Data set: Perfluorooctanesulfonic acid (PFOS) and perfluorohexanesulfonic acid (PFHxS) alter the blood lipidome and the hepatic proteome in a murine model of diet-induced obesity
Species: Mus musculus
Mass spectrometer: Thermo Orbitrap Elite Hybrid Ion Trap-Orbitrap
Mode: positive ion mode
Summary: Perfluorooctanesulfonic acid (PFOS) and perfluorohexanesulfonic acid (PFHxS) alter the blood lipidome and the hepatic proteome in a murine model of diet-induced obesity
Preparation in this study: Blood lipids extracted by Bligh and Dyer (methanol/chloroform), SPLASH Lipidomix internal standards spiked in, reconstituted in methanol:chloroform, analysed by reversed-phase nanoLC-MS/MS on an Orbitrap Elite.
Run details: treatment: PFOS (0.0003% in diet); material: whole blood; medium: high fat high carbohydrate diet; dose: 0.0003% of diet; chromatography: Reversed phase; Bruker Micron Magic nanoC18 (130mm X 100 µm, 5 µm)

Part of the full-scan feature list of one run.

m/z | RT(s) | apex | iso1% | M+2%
579.169 | 1072 | 1.6e3 | - | -
358.207 | 1072 | 1.1e3 | - | -
645.849 | 1073 | 2.7e3 | - | -
872.818 | 1073 | 1.2e3 | - | -
367.196 | 1076 | 1.3e3 | - | -
866.801 | 1076 | 9.2e2 | - | -
815.214 | 1079 | 3.5e3 | 64 | -
539.174 | 1080 | 1.9e3 | - | -
430.888 | 1083 | 7.2e3 | 10 | -
434.882 | 1083 | 2.4e3 | - | -
454.867 | 1084 | 1.6e3 | - | -
709.825 | 1084 | 1.0e3 | - | -
517.193 | 1084 | 9.8e2 | - | -
469.106 | 1084 | 9.3e2 | - | -
787.841 | 1089 | 3.5e3 | - | -
1059.790 | 1089 | 1.1e3 | - | -
624.847 | 1089 | 9.5e2 | - | -
838.838 | 1091 | 2.9e3 | - | -
696.846 | 1092 | 3.8e3 | 14 | -
736.843 | 1092 | 1.9e3 | - | -
968.796 | 1092 | 1.4e3 | - | -
815.214 | 1100 | 8.5e3 | - | -
817.212 | 1100 | 4.3e3 | - | -
428.249 | 1101 | 1.4e4 | 17 | -
569.179 | 1104 | 2.5e3 | 23 | -
424.897 | 1104 | 1.4e3 | - | -
419.316 | 1104 | 1.2e3 | 45 | -
539.267 | 1104 | 1.0e3 | - | -
432.885 | 1106 | 7.5e3 | - | -
428.891 | 1106 | 4.5e3 | - | -
702.863 | 1106 | 2.8e3 | - | -
452.870 | 1106 | 2.8e3 | - | -
454.867 | 1106 | 2.7e3 | - | -
651.866 | 1106 | 2.5e3 | - | -
450.873 | 1106 | 1.6e3 | - | -
379.916 | 1106 | 1.4e3 | - | -
456.865 | 1106 | 1.3e3 | - | -
356.073 | 1109 | 3.7e3 | - | -
388.254 | 1112 | 1.9e4 | 17 | -
371.228 | 1115 | 1.8e4 | 17 | -
409.184 | 1115 | 1.0e3 | - | -
730.827 | 1118 | 1.3e3 | - | -
453.231 | 1118 | 9.9e2 | - | -
781.824 | 1119 | 2.8e3 | - | -
452.881 | 1119 | 2.4e3 | - | -
832.821 | 1119 | 2.3e3 | - | -
600.869 | 1119 | 1.3e3 | - | -
509.874 | 1119 | 1.3e3 | - | -
754.805 | 1119 | 9.9e2 | - | -
845.800 | 1119 | 8.9e2 | - | -
579.169 | 1123 | 1.0e3 | - | -
407.189 | 1135 | 2.5e3 | - | -
623.196 | 1135 | 2.4e3 | 22 | -
601.214 | 1139 | 1.0e3 | - | -
428.249 | 1141 | 2.4e3 | - | -
596.258 | 1141 | 9.4e2 | - | -
923.815 | 1144 | 2.1e3 | - | -
618.830 | 1144 | 9.9e2 | - | -
433.204 | 1145 | 2.3e4 | 17 | -
411.222 | 1145 | 7.2e3 | 18 | -
583.201 | 1148 | 1.9e3 | - | -
556.263 | 1148 | 9.4e2 | - | -
613.205 | 1158 | 3.2e3 | 23 | -
493.205 | 1158 | 2.5e3 | 22 | -
430.914 | 1164 | 5.0e3 | - | -
566.888 | 1164 | 3.4e3 | - | -
974.813 | 1164 | 1.7e3 | - | -
492.302 | 1169 | 1.6e3 | - | -
497.257 | 1169 | 1.0e3 | - | -
850.251 | 1171 | 4.9e3 | 63 | 49
815.214 | 1171 | 3.4e3 | 65 | 47
453.210 | 1171 | 2.0e3 | - | -
377.146 | 1172 | 2.4e3 | - | -
1072.307 | 1172 | 1.8e3 | - | -
1037.269 | 1172 | 1.3e3 | - | -
454.867 | 1175 | 1.5e3 | - | -
583.293 | 1175 | 1.3e3 | - | -
931.850 | 1176 | 9.4e2 | 137 | -
911.853 | 1178 | 1.1e3 | - | -
523.273 | 1185 | 8.9e2 | - | -
667.222 | 1188 | 4.5e3 | 30 | -
645.240 | 1188 | 2.3e3 | 32 | -
662.267 | 1191 | 1.8e3 | - | -
640.285 | 1191 | 1.7e3 | 33 | -
521.336 | 1191 | 1.7e3 | - | -
920.858 | 1191 | 1.3e3 | - | -
929.372 | 1191 | 9.6e2 | - | -
451.215 | 1193 | 3.4e3 | 22 | -
446.260 | 1193 | 2.3e3 | - | -
429.233 | 1193 | 9.1e2 | - | -
600.289 | 1197 | 1.3e3 | - | -
433.888 | 1197 | 9.8e2 | - | -
472.275 | 1199 | 9.4e3 | 24 | -
455.249 | 1201 | 1.5e4 | 19 | -
381.022 | 1203 | 3.9e3 | 25 | -
627.227 | 1203 | 1.5e3 | - | -
627.320 | 1203 | 1.5e3 | - | -
613.205 | 1203 | 1.2e3 | - | -
537.231 | 1211 | 6.0e3 | 28 | -
657.232 | 1213 | 1.0e4 | 28 | -
536.328 | 1213 | 1.5e3 | - | -
651.215 | 1213 | 1.3e3 | - | -
605.338 | 1213 | 1.1e3 | - | -
622.364 | 1213 | 9.0e2 | - | -
815.214 | 1216 | 1.9e3 | - | -
541.283 | 1216 | 1.6e3 | - | -
497.236 | 1220 | 3.6e3 | - | -
356.073 | 1220 | 2.8e3 | - | -
377.179 | 1220 | 1.3e3 | - | -
815.214 | 1226 | 2.0e3 | - | -
628.382 | 1226 | 1.3e3 | 53 | -
1008.793 | 1231 | 8.7e2 | - | -
711.248 | 1234 | 3.3e3 | 28 | -
684.310 | 1234 | 2.5e3 | - | -
689.266 | 1234 | 2.5e3 | 33 | -
360.176 | 1234 | 1.3e3 | 53 | -
607.210 | 1234 | 1.2e3 | - | -
535.236 | 1234 | 1.2e3 | - | -
667.284 | 1234 | 1.2e3 | - | -
542.808 | 1234 | 1.1e3 | - | -
706.293 | 1237 | 1.8e3 | - | -
671.346 | 1237 | 1.7e3 | - | -
649.364 | 1237 | 1.1e3 | - | -
666.391 | 1237 | 9.7e2 | - | -
428.891 | 1238 | 5.9e3 | - | -
452.870 | 1238 | 4.4e3 | - | -
434.882 | 1238 | 3.9e3 | - | -
454.867 | 1238 | 3.7e3 | - | -
450.873 | 1238 | 2.3e3 | - | -
781.824 | 1238 | 2.3e3 | - | -
456.864 | 1238 | 1.5e3 | - | -
436.879 | 1238 | 1.2e3 | - | -
430.888 | 1240 | 1.1e4 | 9 | 72
369.106 | 1240 | 1.7e3 | - | -
495.241 | 1241 | 2.9e3 | 22 | -
565.362 | 1241 | 2.7e3 | - | -
490.286 | 1241 | 2.4e3 | - | -
473.259 | 1241 | 1.4e3 | - | -
671.253 | 1241 | 1.2e3 | - | -
644.316 | 1241 | 1.1e3 | - | -
653.142 | 1241 | 1.0e3 | - | -
457.766 | 1241 | 8.8e2 | - | -
516.302 | 1247 | 2.1e4 | 21 | 3
499.275 | 1249 | 2.5e4 | 23 | 3
701.257 | 1254 | 2.0e4 | - | -
581.257 | 1254 | 1.7e4 | 26 | -
477.231 | 1254 | 6.4e3 | - | -
455.248 | 1254 | 5.0e3 | - | -
837.232 | 1254 | 2.8e3 | - | -
433.204 | 1254 | 2.7e3 | - | -
382.188 | 1254 | 2.2e3 | - | -
556.308 | 1254 | 2.2e3 | - | -
545.286 | 1254 | 2.1e3 | 49 | -
580.353 | 1254 | 2.1e3 | - | -
630.860 | 1254 | 1.9e3 | - | -
585.309 | 1254 | 1.8e3 | - | -
589.312 | 1254 | 1.5e3 | - | -
611.827 | 1254 | 1.2e3 | - | -
411.222 | 1254 | 1.1e3 | - | -
741.387 | 1259 | 4.7e3 | 37 | -
541.262 | 1259 | 4.7e3 | - | -
523.272 | 1259 | 2.5e3 | - | -
404.202 | 1259 | 2.2e3 | 40 | -
745.284 | 1259 | 1.5e3 | - | -
710.417 | 1259 | 1.4e3 | - | -
633.338 | 1259 | 1.3e3 | - | -
426.215 | 1259 | 1.1e3 | - | -
544.118 | 1259 | 1.0e3 | - | -
415.254 | 1259 | 9.6e2 | - | -
754.443 | 1259 | 9.2e2 | - | -
619.869 | 1264 | 1.8e3 | - | -
758.221 | 1266 | 2.6e3 | - | -
760.220 | 1266 | 1.4e3 | - | -
689.158 | 1266 | 1.4e3 | - | -
743.193 | 1266 | 9.5e2 | 55 | -
923.815 | 1267 | 1.3e3 | - | -
560.871 | 1270 | 5.2e3 | - | -
696.846 | 1270 | 4.3e3 | 12 | -
645.849 | 1270 | 4.0e3 | - | -
515.891 | 1270 | 3.1e3 | - | -
787.841 | 1270 | 3.0e3 | - | -
781.824 | 1270 | 3.0e3 | - | -
651.866 | 1270 | 2.8e3 | - | -
838.838 | 1270 | 2.6e3 | - | -
452.881 | 1270 | 2.5e3 | 27 | -
832.821 | 1270 | 2.2e3 | - | -
736.843 | 1270 | 1.9e3 | - | -
509.874 | 1270 | 1.9e3 | - | -
424.897 | 1270 | 1.7e3 | - | -
730.826 | 1270 | 1.6e3 | - | -
379.916 | 1270 | 1.4e3 | - | -
917.799 | 1270 | 1.4e3 | - | -
974.812 | 1270 | 1.3e3 | - | -
872.818 | 1270 | 1.2e3 | - | -
376.899 | 1270 | 1.2e3 | - | -
464.894 | 1270 | 1.2e3 | - | -
600.869 | 1270 | 1.2e3 | - | -
594.852 | 1270 | 1.0e3 | - | -
685.845 | 1270 | 9.7e2 | - | -
618.830 | 1270 | 9.0e2 | - | -
